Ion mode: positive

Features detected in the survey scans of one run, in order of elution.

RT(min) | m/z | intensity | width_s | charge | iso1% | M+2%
3.35 | 746.190 | 3.6e3 | 2 | - | - | -
3.35 | 747.188 | 3.2e3 | 2 | - | - | -
3.36 | 279.092 | 8.3e3 | 3 | - | - | -
3.36 | 832.798 | 6.6e3 | 2 | - | - | -
3.36 | 832.996 | 5.8e3 | 2 | - | - | -
3.36 | 536.280 | 5.4e3 | 2 | 2 | 58 | -
3.36 | 746.851 | 5.0e3 | 2 | - | - | -
3.36 | 694.166 | 4.8e3 | 2 | 3 | 83 | -
3.36 | 833.197 | 4.5e3 | 2 | - | - | -
3.36 | 694.002 | 4.0e3 | 2 | 2 | 100 | -
3.36 | 725.178 | 9.8e3 | 2 | - | - | -
3.36 | 869.805 | 9.7e3 | 3 | - | - | -
3.36 | 870.208 | 9.3e3 | 2 | - | - | -
3.36 | 725.009 | 9.2e3 | 2 | 3 | 94 | -
3.36 | 703.267 | 7.6e3 | 2 | 3 | 107 | -
3.36 | 527.953 | 7.1e3 | 2 | - | - | -
3.36 | 690.620 | 6.6e3 | 2 | 3 | 113 | -
3.36 | 870.411 | 6.5e3 | 3 | - | - | -
3.36 | 940.295 | 6.4e3 | 5 | - | - | -
3.36 | 527.709 | 6.3e3 | 2 | 2 | 75 | -
3.36 | 725.512 | 6.0e3 | 2 | - | - | -
3.36 | 869.612 | 4.8e3 | 5 | 1 | 83 | -
3.37 | 870.008 | 1.0e4 | 3 | - | - | -
3.37 | 628.600 | 4.5e3 | 2 | 3 | 86 | -
3.37 | 944.395 | 3.2e3 | 5 | - | - | -
3.37 | 942.393 | 1.9e4 | 2 | 2 | 83 | -
3.37 | 641.248 | 1.0e4 | 2 | 3 | 98 | -
3.37 | 594.549 | 9.7e3 | 2 | 2 | 41 | -
3.37 | 594.295 | 6.9e3 | 3 | 2 | 111 | -
3.37 | 481.187 | 4.9e3 | 2 | 2 | 66 | -
3.37 | 481.440 | 4.9e3 | 2 | - | - | -
3.37 | 792.387 | 4.2e3 | 2 | 3 | 91 | -
3.37 | 653.890 | 3.8e3 | 1 | - | - | -
3.38 | 566.813 | 3.6e3 | 2 | - | - | -
3.38 | 998.998 | 3.4e3 | 4 | - | - | -
3.38 | 341.132 | 3.4e3 | 3 | - | - | -
3.39 | 726.915 | 1.1e4 | 2 | 2 | 45 | -
3.39 | 279.096 | 7.8e3 | 6 | 1 | 25 | -
3.39 | 566.561 | 5.3e3 | 2 | 2 | 35 | -
3.39 | 589.323 | 4.7e3 | 2 | - | - | -
3.39 | 736.401 | 3.8e3 | 2 | - | - | -
3.39 | 726.663 | 7.1e3 | 2 | 2 | 134 | -
3.39 | 656.155 | 6.1e3 | 2 | - | - | -
3.39 | 655.953 | 5.8e3 | 2 | - | - | -
3.39 | 819.689 | 4.8e3 | 2 | 2 | 67 | -
3.39 | 830.761 | 4.2e3 | 6 | - | - | -
3.39 | 755.418 | 3.8e3 | 3 | - | - | -
3.40 | 830.454 | 9.0e3 | 2 | - | - | -
3.40 | 991.501 | 6.5e3 | 5 | - | - | -
3.40 | 998.684 | 5.6e3 | 3 | - | - | -
3.40 | 881.224 | 4.5e3 | 3 | - | - | -
3.40 | 624.953 | 3.6e3 | 2 | - | - | -
3.41 | 427.676 | 9.7e3 | 2 | 2 | 41 | -
3.41 | 991.189 | 9.4e3 | 5 | - | - | -
3.41 | 922.618 | 5.5e3 | 4 | - | - | -
3.41 | 755.234 | 5.4e3 | 3 | - | - | -
3.41 | 922.727 | 5.2e3 | 4 | - | - | -
3.41 | 625.150 | 3.8e3 | 2 | - | - | -
3.41 | 754.162 | 3.4e3 | 2 | - | - | -
3.41 | 991.373 | 7.9e3 | 3 | - | - | -
3.41 | 744.676 | 7.7e3 | 2 | 2 | 56 | -
3.41 | 744.420 | 4.8e3 | 2 | - | - | -
3.41 | 268.087 | 4.7e3 | 2 | - | - | -
3.42 | 614.580 | 6.3e3 | 2 | 2 | 43 | -
3.42 | 922.505 | 6.1e3 | 4 | - | - | -
3.42 | 991.630 | 3.6e3 | 5 | - | - | -
3.42 | 614.323 | 4.5e3 | 2 | 2 | 102 | -
3.42 | 772.195 | 3.9e3 | 2 | - | - | -
3.43 | 203.064 | 1.5e4 | 3 | 1 | 11 | -
3.43 | 771.995 | 3.9e3 | 2 | - | - | -
3.43 | 772.408 | 3.3e3 | 3 | - | - | -
3.43 | 805.587 | 7.0e3 | 2 | - | - | -
3.43 | 805.781 | 4.7e3 | 2 | - | - | -
3.43 | 843.203 | 4.6e3 | 2 | - | - | -
3.43 | 805.994 | 4.0e3 | 2 | - | - | -
3.44 | 842.598 | 1.3e4 | 2 | - | - | -
3.44 | 842.800 | 1.2e4 | 2 | - | - | -
3.44 | 842.397 | 9.6e3 | 2 | 1 | 28 | -
3.44 | 805.181 | 8.1e3 | 1 | - | - | -
3.44 | 842.998 | 7.7e3 | 2 | - | - | -
3.44 | 874.444 | 7.0e3 | 2 | - | - | -
3.44 | 237.002 | 5.0e3 | 2 | - | - | -
3.44 | 156.041 | 9.0e3 | 96 | - | - | -
3.44 | 231.910 | 5.5e3 | 5 | - | - | -
3.44 | 842.195 | 4.8e3 | 2 | - | - | -
3.46 | 615.700 | 6.2e3 | 3 | - | - | -
3.46 | 752.899 | 5.5e3 | 1 | 2 | 85 | -
3.46 | 615.904 | 5.3e3 | 2 | - | - | -
3.46 | 514.924 | 3.6e3 | 2 | 3 | 81 | -
3.46 | 769.367 | 3.3e3 | 2 | 2 | 75 | -
3.46 | 236.999 | 4.5e3 | 7 | - | - | -
3.46 | 615.503 | 3.8e3 | 3 | - | - | -
3.46 | 616.105 | 3.3e3 | 3 | - | - | -
3.47 | 563.117 | 5.0e3 | 2 | - | - | -
3.47 | 469.432 | 4.0e3 | 2 | - | - | -
3.47 | 563.315 | 3.7e3 | 2 | - | - | -
3.47 | 562.916 | 3.6e3 | 2 | - | - | -
3.47 | 738.404 | 3.4e3 | 2 | - | - | -
3.47 | 738.206 | 3.4e3 | 2 | - | - | -
3.48 | 304.248 | 9.2e3 | 2 | - | - | -
